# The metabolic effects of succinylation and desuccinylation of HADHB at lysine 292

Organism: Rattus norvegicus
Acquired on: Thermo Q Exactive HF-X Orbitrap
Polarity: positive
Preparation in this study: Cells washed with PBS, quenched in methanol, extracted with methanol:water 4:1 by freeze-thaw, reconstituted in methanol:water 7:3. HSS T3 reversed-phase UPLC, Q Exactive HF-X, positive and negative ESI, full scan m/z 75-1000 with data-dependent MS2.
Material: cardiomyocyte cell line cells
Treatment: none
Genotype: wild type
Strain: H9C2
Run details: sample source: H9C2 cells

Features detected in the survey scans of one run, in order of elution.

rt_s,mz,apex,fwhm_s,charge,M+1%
387,214.2531,5.5e6,13,-,-
387,291.2425,3.3e6,5,-,-
387,609.5235,1.3e6,19,-,-
387,308.0908,1.2e6,4,-,-
387,135.1171,1.0e7,6,-,-
387,153.1270,9.5e6,6,-,-
387,546.3211,8.7e6,7,1,41
387,186.1847,7.7e6,6,-,-
387,525.3049,6.3e6,31,-,-
387,778.5727,5.6e6,37,-,-
387,268.2273,4.3e6,6,-,-
387,125.0960,3.8e6,7,-,-
387,183.0803,2.7e6,10,-,-
387,149.1324,2.5e6,9,-,-
387,424.3279,2.4e6,5,-,-
387,550.3889,1.6e6,20,-,-
387,230.2108,1.6e6,4,-,-
387,251.2006,1.4e6,13,-,-
387,150.0267,9.4e5,12,-,-
388,518.3242,4.8e6,9,-,-
388,208.2058,2.4e6,4,-,-
388,311.2577,1.9e6,9,-,-
388,355.0702,1.8e6,10,-,-
388,89.0601,1.5e6,7,-,-
388,249.2323,1.4e6,3,-,-
388,234.1611,1.4e6,5,-,-
389,195.1232,5.3e6,7,-,-
389,770.5727,2.8e6,13,-,-
389,257.0997,1.8e6,7,-,-
389,371.1004,1.7e6,13,-,-
390,456.3522,6.0e6,5,-,-
390,417.2816,4.5e6,4,-,-
390,151.0967,4.1e6,5,-,-
390,279.2315,4.0e6,8,-,-
390,722.5060,3.6e6,38,-,-
390,345.2037,3.2e6,4,-,-
390,413.3294,3.2e6,5,-,-
390,503.2928,3.2e6,12,-,-
390,198.1854,3.1e6,7,-,-
390,389.2287,2.8e6,3,-,-
390,500.3781,2.3e6,5,-,-
390,239.1488,2.3e6,5,-,-
390,749.5981,1.7e6,16,-,-
390,95.0608,1.4e6,10,-,-
390,259.1667,1.1e6,6,-,-
390,748.5152,7.6e6,40,-,-
390,215.1059,6.3e6,5,-,-
390,738.5409,3.4e6,31,-,-
390,284.2938,2.8e6,9,-,-
390,452.3132,2.6e6,9,-,-
390,785.6590,2.0e6,31,-,-
390,255.0988,1.8e6,4,-,-
390,161.0596,1.5e6,3,-,-
390,203.1794,1.1e6,17,-,-
390,267.1950,1.1e6,5,-,-
390,82.9505,9.9e5,18,-,-
391,452.2774,9.7e6,7,1,32
391,726.5375,5.8e6,23,-,-
391,358.3682,4.7e6,15,-,-
391,769.5633,3.9e6,22,-,-
391,811.6769,3.5e6,8,-,-
391,289.2023,3.1e6,12,-,-
391,395.3002,2.9e6,5,-,-
391,774.5375,2.8e6,25,-,-
391,237.1116,2.4e6,7,-,-
391,795.5986,2.3e6,10,-,-
391,692.5151,2.2e6,9,-,-
391,175.0751,2.1e6,3,-,-
391,396.3315,1.9e6,7,-,-
391,115.0755,1.5e6,7,-,-
391,761.5029,1.5e6,4,-,-
391,119.0900,1.5e6,8,-,-
391,96.9221,1.3e6,9,-,-
391,171.0763,1.2e6,5,-,-
392,304.2994,8.0e6,7,1,20
392,219.1745,6.3e6,7,-,-
392,468.3457,5.8e6,22,1,31
392,203.0705,5.0e6,5,-,-
392,317.1891,4.4e6,5,1,34
392,226.2165,3.4e6,5,-,-
392,256.2635,3.2e6,7,-,-
392,728.5604,3.0e6,19,-,-
392,343.2850,2.5e6,14,-,-
392,497.3364,2.1e6,4,-,-
392,723.5090,2.0e6,19,-,-
392,123.5781,1.5e6,5,-,-
392,256.2997,1.4e6,33,-,-
393,105.0425,6.0e6,54,-,-
393,227.2002,5.7e6,6,-,-
393,793.5908,3.0e6,17,-,-
393,227.0637,2.3e6,5,-,-
393,123.5828,1.5e6,5,-,-
393,523.3578,1.3e6,19,-,-
393,753.5583,6.6e6,37,-,-
394,768.5559,7.2e6,40,-,-
394,385.2732,6.5e6,6,1,31
394,749.5287,5.1e6,47,-,-
394,572.3362,2.6e6,5,-,-
394,183.1742,2.2e6,13,-,-
394,814.6898,1.9e6,22,-,-
